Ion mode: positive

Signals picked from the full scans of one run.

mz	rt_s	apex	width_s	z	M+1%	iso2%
531.415	1015	3.2e1	4	-	-	-
721.565	1015	2.4e1	5	-	-	-
544.462	1015	2.1e1	12	-	-	-
590.547	1015	5.0e1	4	-	-	-
401.293	1015	4.6e1	6	-	-	-
579.557	1015	4.1e1	18	-	-	-
589.519	1015	2.9e1	7	-	-	-
732.568	1015	1.9e1	4	-	-	-
636.637	1016	5.1e1	4	-	-	-
570.592	1016	2.4e1	5	-	-	-
550.541	1016	3.9e1	4	-	-	-
549.509	1016	3.8e1	6	-	-	-
674.651	1016	3.5e1	7	-	-	-
524.508	1016	3.2e1	7	-	-	-
619.593	1016	2.6e1	5	-	-	-
665.660	1016	2.0e1	5	-	-	-
542.429	1016	1.6e1	4	-	-	-
713.647	1016	1.1e1	5	-	-	-
596.600	1017	5.6e1	16	-	-	-
550.177	1017	5.2e1	4	-	-	-
554.561	1017	4.1e1	4	-	-	-
588.542	1017	3.6e1	6	-	-	-
652.657	1017	3.2e1	4	-	-	-
581.583	1017	3.1e1	8	-	-	-
702.678	1017	3.1e1	4	-	-	-
642.590	1017	3.0e1	5	-	-	-
557.091	1017	2.8e1	4	3	61	-
146.981	1017	2.6e1	4	-	-	-
552.539	1017	6.0e1	16	-	-	-
632.601	1017	5.6e1	17	-	-	-
622.621	1017	5.5e1	3	1	54	-
542.125	1017	4.1e1	4	-	-	-
524.516	1017	3.5e1	4	-	-	-
552.177	1017	3.1e1	3	-	-	-
577.544	1017	3.0e1	7	-	-	-
487.364	1017	2.5e1	4	-	-	-
648.630	1018	5.2e1	7	-	-	-
663.472	1018	4.5e1	12	-	-	-
357.262	1018	3.9e1	12	-	-	-
543.128	1018	2.8e1	4	-	-	-
535.502	1018	2.8e1	4	-	-	-
499.385	1018	9.2e0	7	-	-	-
592.572	1018	5.9e1	16	-	-	-
554.550	1018	4.1e1	4	-	-	-
593.573	1018	3.9e1	6	-	-	-
548.516	1018	3.1e1	3	-	-	-
716.684	1018	1.8e1	9	-	-	-
620.607	1019	5.7e1	12	-	-	-
624.632	1019	4.9e1	4	-	-	-
576.541	1019	4.4e1	5	-	-	-
635.616	1019	3.6e1	6	-	-	-
602.555	1019	3.5e1	5	-	-	-
588.527	1019	3.2e1	5	-	-	-
688.663	1019	2.8e1	9	-	-	-
609.618	1019	2.8e1	8	-	-	-
415.290	1019	2.3e1	5	-	-	-
129.991	1019	1.6e1	5	-	-	-
590.551	1019	3.9e1	4	-	-	-
553.556	1019	3.4e1	6	-	-	-
385.297	1019	3.0e1	6	-	-	-
647.625	1019	2.4e1	5	-	-	-
580.562	1020	6.1e1	3	-	-	-
605.563	1020	3.7e1	6	-	-	-
639.635	1020	2.7e1	3	-	-	-
670.614	1020	2.3e1	5	-	-	-
496.474	1020	2.3e1	4	-	-	-
692.701	1020	2.2e1	4	-	-	-
494.461	1020	2.1e1	4	-	-	-
380.320	1020	1.0e1	3	-	-	-
646.630	1020	4.9e1	6	-	-	-
182.192	1020	4.5e1	11	-	-	-
644.610	1020	3.9e1	5	-	-	-
652.665	1020	3.0e1	4	-	-	-
629.572	1020	2.5e1	4	-	-	-
555.548	1020	2.2e1	3	-	-	-
611.499	1020	1.8e1	5	-	-	-
525.514	1020	1.7e1	5	-	-	-
659.620	1020	1.6e1	4	-	-	-
568.561	1021	4.7e1	3	-	-	-
600.534	1021	2.9e1	5	-	-	-
559.479	1021	2.5e1	7	-	-	-
551.509	1021	2.4e1	5	-	-	-
661.638	1021	1.9e1	3	-	-	-
521.487	1021	1.6e1	6	-	-	-
105.957	1021	1.3e1	4	-	-	-
615.557	1021	3.0e1	8	-	-	-
529.422	1021	2.5e1	4	-	-	-
103.957	1021	2.5e1	5	-	-	-
721.554	1022	4.1e1	7	-	-	-
175.149	1022	4.1e1	6	-	-	-
221.177	1022	2.9e1	4	-	-	-
952.575	1022	2.6e1	4	-	-	-
535.488	1022	2.2e1	5	-	-	-
756.731	1022	9.1e0	4	-	-	-
268.262	1022	5.9e1	3	-	-	-
211.170	1022	4.6e1	3	-	-	-
957.556	1022	4.6e1	4	-	-	-
390.297	1022	3.9e1	4	-	-	-
323.327	1022	3.9e1	3	-	-	-
975.565	1022	3.0e1	6	-	-	-
431.326	1022	2.4e1	3	-	-	-
433.341	1022	1.9e1	3	-	-	-
254.250	1023	6.2e1	4	-	-	-
376.319	1023	5.9e1	4	-	-	-
339.649	1023	5.7e1	4	-	-	-
340.775	1023	4.9e1	2	-	-	-
184.170	1023	2.1e1	3	-	-	-
689.532	1023	1.4e1	4	-	-	-
457.339	1023	1.0e1	3	-	-	-
340.028	1023	4.6e1	4	-	-	-
384.355	1023	2.7e1	5	-	-	-
612.512	1023	1.9e1	4	-	-	-
795.534	1023	1.4e1	7	-	-	-
229.203	1024	4.4e1	5	-	-	-
267.177	1024	3.8e1	6	-	-	-
691.504	1024	2.3e1	6	-	-	-
571.474	1024	2.3e1	5	-	-	-
539.531	1024	2.2e1	3	-	-	-
545.458	1024	2.1e1	4	-	-	-
191.143	1024	1.5e1	4	-	-	-
251.181	1024	4.3e1	4	-	-	-
445.310	1024	3.6e1	7	-	-	-
623.631	1024	3.4e1	4	-	-	-
561.494	1024	3.1e1	7	-	-	-
691.678	1024	1.7e1	4	-	-	-
612.628	1024	1.6e1	5	-	-	-
443.330	1025	2.7e1	6	-	-	-
617.574	1025	2.7e1	3	-	-	-
956.608	1025	2.2e1	6	-	-	-
415.286	1025	1.7e1	4	-	-	-
136.022	1025	1.5e1	6	-	-	-
561.509	1025	2.6e1	3	-	-	-
639.675	1025	2.0e1	5	-	-	-
618.590	1026	6.0e1	11	-	-	-
660.641	1026	4.2e1	4	1	64	-
690.673	1026	3.5e1	3	-	-	-
526.532	1026	3.0e1	4	-	-	-
689.542	1026	2.0e1	5	-	-	-
853.447	1026	1.7e1	7	-	-	-
504.455	1026	1.3e1	5	-	-	-
582.592	1026	5.7e1	8	-	-	-
638.647	1026	5.0e1	3	-	-	-
524.508	1026	4.6e1	9	-	-	-
672.630	1026	4.6e1	11	-	-	-
548.503	1026	4.4e1	7	-	-	-
146.983	1026	4.1e1	27	-	-	-
391.288	1026	3.7e1	4	-	-	-
510.499	1026	3.5e1	8	-	-	-
706.719	1026	2.4e1	6	-	-	-
112.088	1026	2.1e1	7	-	-	-
625.645	1026	1.6e1	4	-	-	-
624.628	1027	4.8e1	9	-	-	-
579.556	1027	4.3e1	6	-	-	-
546.489	1027	3.6e1	4	-	-	-
613.513	1027	3.6e1	4	-	-	-
419.313	1027	3.5e1	4	-	-	-
573.507	1027	3.3e1	5	-	-	-
747.546	1027	2.5e1	4	-	-	-
103.957	1027	2.4e1	20	-	-	-
484.370	1027	2.4e1	7	-	-	-
533.458	1027	2.2e1	5	-	-	-
528.539	1027	2.1e1	5	-	-	-
660.498	1027	1.2e1	3	-	-	-
650.639	1027	6.2e1	3	-	-	-
646.619	1027	4.7e1	10	-	-	-
644.602	1027	4.2e1	8	-	-	-
616.576	1027	4.0e1	3	-	-	-
933.517	1027	3.8e1	6	-	-	-
539.520	1027	3.8e1	12	-	-	-
692.702	1027	3.4e1	4	-	-	-
498.479	1027	2.6e1	3	-	-	-
149.023	1027	1.5e1	6	-	-	-
107.968	1027	1.0e1	5	-	-	-
576.536	1028	5.9e1	4	-	-	-
540.537	1028	4.7e1	10	-	-	-
666.666	1028	4.5e1	4	-	-	-
586.526	1028	3.7e1	7	-	-	-
563.517	1028	3.6e1	4	-	-	-
371.272	1028	2.4e1	5	-	-	-
355.276	1028	2.3e1	4	-	-	-
568.569	1028	5.7e1	5	-	-	-
565.539	1028	4.5e1	7	-	-	-
574.528	1028	4.1e1	5	-	-	-
727.687	1028	1.5e1	9	-	-	-
705.720	1028	1.3e1	5	-	-	-
413.275	1029	5.6e1	8	-	-	-
664.662	1029	5.3e1	6	-	-	-
182.189	1029	5.3e1	13	-	-	-
536.512	1029	5.0e1	8	-	-	-
588.530	1029	4.5e1	5	-	-	-
658.612	1029	4.3e1	5	-	-	-
690.685	1029	3.7e1	3	-	-	-
534.493	1029	3.6e1	7	-	-	-
560.509	1029	3.3e1	7	-	-	-
489.346	1029	2.8e1	5	-	-	-
699.611	1029	2.4e1	5	-	-	-
484.479	1029	1.9e1	5	-	-	-
501.394	1029	1.8e1	2	-	-	-
516.430	1029	1.3e1	6	-	-	-
476.410	1029	1.2e1	3	-	-	-
646.626	1029	5.9e1	5	-	-	-
632.596	1029	5.7e1	3	-	-	-
588.542	1029	4.6e1	8	-	-	-
589.535	1029	4.3e1	4	-	-	-
663.652	1029	4.2e1	7	-	-	-
526.525	1029	3.8e1	4	-	-	-
520.476	1029	3.2e1	3	-	-	-
357.260	1030	4.6e1	8	-	-	-
595.598	1030	4.0e1	9	-	-	-
635.616	1030	3.9e1	4	-	-	-
443.339	1030	3.3e1	5	-	-	-
640.609	1030	3.2e1	4	-	-	-
146.984	1030	3.1e1	7	-	-	-
226.961	1030	2.1e1	3	-	-	-
732.517	1030	1.3e1	4	-	-	-
568.577	1030	6.0e1	8	-	-	-
633.604	1030	3.9e1	8	-	-	-
570.589	1030	3.4e1	7	-	-	-
537.513	1030	3.2e1	13	-	-	-
482.473	1030	2.9e1	4	-	-	-
105.954	1030	1.1e1	9	-	-	-
550.526	1031	6.2e1	39	-	-	-
521.486	1031	2.5e1	4	-	-	-
542.454	1031	1.9e1	5	-	-	-
158.968	1031	1.6e1	7	-	-	-
567.558	1031	4.8e1	18	-	-	-
401.281	1031	3.6e1	4	-	-	-
673.621	1031	2.9e1	3	-	-	-
112.086	1031	2.7e1	9	-	-	-
327.254	1031	1.9e1	5	-	-	-
420.311	1031	1.8e1	6	-	-	-
358.266	1031	1.6e1	6	-	-	-
183.195	1031	9.4e0	4	-	-	-
662.648	1032	4.9e1	3	-	-	-
548.512	1032	4.4e1	5	-	-	-
563.523	1032	4.3e1	9	-	-	-
512.512	1032	3.0e1	3	-	-	-
707.708	1032	1.6e1	5	-	-	-
452.403	1032	2.2e1	6	-	-	-
679.684	1032	2.0e1	5	-	-	-
632.600	1033	6.1e1	4	-	-	-
660.627	1033	5.4e1	5	-	-	-
603.556	1033	5.1e1	10	-	-	-
630.579	1033	4.2e1	4	-	-	-
647.640	1033	3.2e1	3	-	-	-
528.551	1033	2.3e1	4	-	-	-
124.090	1033	2.3e1	3	-	-	-
514.524	1033	1.8e1	8	-	-	-
424.353	1033	1.4e1	8	-	-	-
616.567	1034	6.0e1	5	-	-	-
552.546	1034	6.0e1	11	-	-	-
574.521	1034	4.5e1	11	-	-	-
522.492	1034	3.9e1	7	-	-	-
385.289	1034	3.7e1	6	-	-	-
700.656	1034	3.4e1	4	-	-	-
129.988	1034	2.7e1	4	-	-	-
497.468	1034	1.9e1	3	-	-	-
457.332	1034	1.6e1	8	-	-	-
554.553	1034	5.8e1	19	-	-	-
510.495	1034	4.3e1	4	-	-	-
573.493	1034	3.4e1	4	-	-	-
532.479	1034	2.7e1	9	-	-	-
693.681	1034	2.7e1	5	-	-	-
527.528	1034	2.4e1	3	-	-	-
714.688	1034	2.4e1	8	-	-	-
654.671	1034	2.4e1	4	-	-	-
659.629	1034	2.3e1	4	-	-	-
624.630	1035	6.0e1	7	-	-	-
602.550	1035	5.3e1	9	-	-	-
593.566	1035	4.9e1	5	-	-	-
570.464	1035	3.4e1	8	-	-	-
508.479	1035	3.1e1	5	-	-	-
402.285	1035	1.2e1	5	-	-	-
588.550	1035	4.9e1	4	-	-	-
619.588	1035	4.1e1	23	-	-	-
217.105	1035	3.3e1	15	-	-	-
631.576	1035	3.0e1	12	-	-	-
670.630	1035	2.9e1	7	-	-	-
261.128	1035	1.9e1	5	-	-	-
598.634	1035	1.6e1	5	-	-	-
543.452	1035	1.5e1	7	-	-	-
386.283	1035	1.0e1	6	-	-	-
674.630	1036	5.4e1	4	-	-	-
579.560	1036	5.2e1	11	-	-	-
424.370	1036	2.3e1	5	-	-	-
519.457	1036	2.2e1	11	-	-	-
506.463	1036	2.2e1	3	-	-	-
492.452	1036	2.1e1	6	-	-	-
654.560	1036	2.0e1	4	-	-	-
677.494	1036	2.0e1	7	-	-	-
650.649	1036	6.1e1	14	1	58	-
562.516	1036	5.2e1	6	-	-	-
621.611	1036	3.6e1	2	-	-	-
371.277	1036	2.7e1	3	-	-	-
665.653	1036	2.6e1	3	-	-	-
529.423	1036	2.4e1	4	-	-	-
440.360	1036	2.3e1	6	-	-	-
625.631	1036	2.1e1	4	-	-	-
397.319	1036	1.4e1	4	-	-	-
628.567	1037	3.9e1	7	-	-	-
684.628	1037	3.5e1	8	-	-	-
313.236	1037	3.0e1	5	-	-	-
716.698	1037	3.0e1	4	-	-	-
521.479	1037	2.5e1	21	-	-	-
687.650	1037	2.3e1	4	-	-	-
653.677	1037	1.8e1	3	-	-	-
357.262	1038	5.1e1	6	-	-	-
670.618	1038	3.8e1	12	-	-	-
645.601	1038	3.0e1	7	-	-	-
523.500	1038	2.3e1	3	-	-	-
562.524	1038	6.1e1	33	-	-	-
737.554	1038	4.1e1	4	-	-	-
617.578	1038	3.3e1	5	-	-	-
443.331	1039	4.3e1	20	-	-	-
487.358	1039	3.6e1	6	-	-	-
749.526	1039	3.2e1	5	-	-	-
635.638	1039	3.1e1	5	-	-	-
712.664	1039	2.9e1	8	-	-	-
572.517	1039	2.6e1	3	-	-	-
736.539	1039	6.2e1	6	-	-	-
742.495	1039	6.1e1	8	-	-	-
568.580	1039	4.9e1	5	-	-	-
844.635	1039	4.3e1	8	-	-	-
652.667	1039	3.2e1	5	-	-	-
496.475	1039	3.0e1	9	-	-	-
355.285	1039	2.7e1	3	-	-	-
512.524	1039	2.6e1	3	-	-	-
542.548	1039	2.4e1	5	-	-	-
600.532	1040	4.7e1	3	-	-	-
565.546	1040	4.0e1	5	-	-	-
570.473	1040	3.8e1	6	-	-	-
419.315	1040	3.2e1	7	-	-	-
659.622	1040	2.6e1	6	-	-	-
147.937	1040	1.0e1	5	-	-	-
551.523	1040	3.5e1	10	-	-	-
510.501	1040	2.8e1	3	-	-	-
748.530	1041	6.0e1	7	-	-	-
563.511	1041	4.2e1	6	-	-	-
509.482	1041	2.4e1	4	-	-	-
468.415	1041	2.2e1	3	-	-	-
1357.929	1041	1.6e1	3	-	-	-
414.280	1041	1.0e1	4	-	-	-
182.191	1041	6.0e1	10	-	-	-
537.501	1041	3.6e1	5	-	-	-
647.616	1041	3.4e1	9	-	-	-
520.473	1041	2.7e1	5	-	-	-
473.340	1041	2.5e1	4	-	-	-
675.647	1041	2.4e1	3	-	-	-
519.464	1041	2.4e1	8	-	-	-
624.637	1042	5.5e1	3	-	-	-
662.652	1042	5.0e1	3	-	-	-
603.545	1042	4.2e1	6	-	-	-
413.272	1042	3.7e1	7	-	-	-
658.515	1042	2.2e1	7	-	-	-
391.288	1042	2.0e1	6	-	-	-
666.660	1042	4.0e1	6	-	-	-
489.361	1042	3.5e1	6	-	-	-
708.745	1042	2.2e1	7	-	-	-
493.439	1042	1.6e1	4	-	-	-
536.502	1043	4.7e1	4	-	-	-
560.507	1043	3.8e1	4	-	-	-
615.543	1043	3.7e1	5	-	-	-
628.584	1043	3.6e1	4	-	-	-
313.236	1043	3.4e1	3	-	-	-
480.447	1043	1.6e1	4	-	-	-
577.384	1043	1.4e1	5	-	-	-
630.587	1043	4.3e1	5	-	-	-
597.617	1043	3.7e1	3	-	-	-
102.126	1043	3.1e1	5	-	-	-
501.395	1043	2.1e1	3	-	-	-
484.480	1043	2.0e1	4	-	-	-
744.714	1043	1.8e1	4	-	-	-
738.518	1043	1.3e1	5	-	-	-
616.562	1044	5.2e1	13	-	-	-
627.576	1044	3.1e1	4	-	-	-
583.592	1044	2.4e1	3	-	-	-
583.485	1044	2.3e1	4	-	-	-
525.511	1044	2.3e1	2	-	-	-
473.352	1044	2.0e1	3	-	-	-
672.627	1044	4.1e1	4	-	-	-
605.569	1044	3.8e1	4	-	-	-
532.487	1044	3.4e1	12	-	-	-
587.507	1044	3.3e1	7	-	-	-
534.494	1045	4.1e1	3	-	-	-
401.288	1045	5.1e1	11	-	-	-
574.524	1045	5.0e1	6	-	-	-
510.481	1045	3.1e1	5	-	-	-
575.527	1045	3.1e1	6	-	-	-
496.493	1045	2.4e1	4	-	-	-
733.533	1045	2.1e1	4	-	-	-
528.551	1045	1.8e1	4	-	-	-
789.574	1045	1.2e1	4	-	-	-
688.667	1046	4.5e1	10	-	-	-
406.334	1046	1.8e1	3	-	-	-
355.275	1046	1.6e1	4	-	-	-
495.465	1046	1.5e1	6	-	-	-
170.096	1046	1.3e1	3	-	-	-
662.646	1046	5.9e1	20	-	-	-
595.588	1046	4.4e1	5	-	-	-
652.663	1046	4.4e1	8	-	-	-
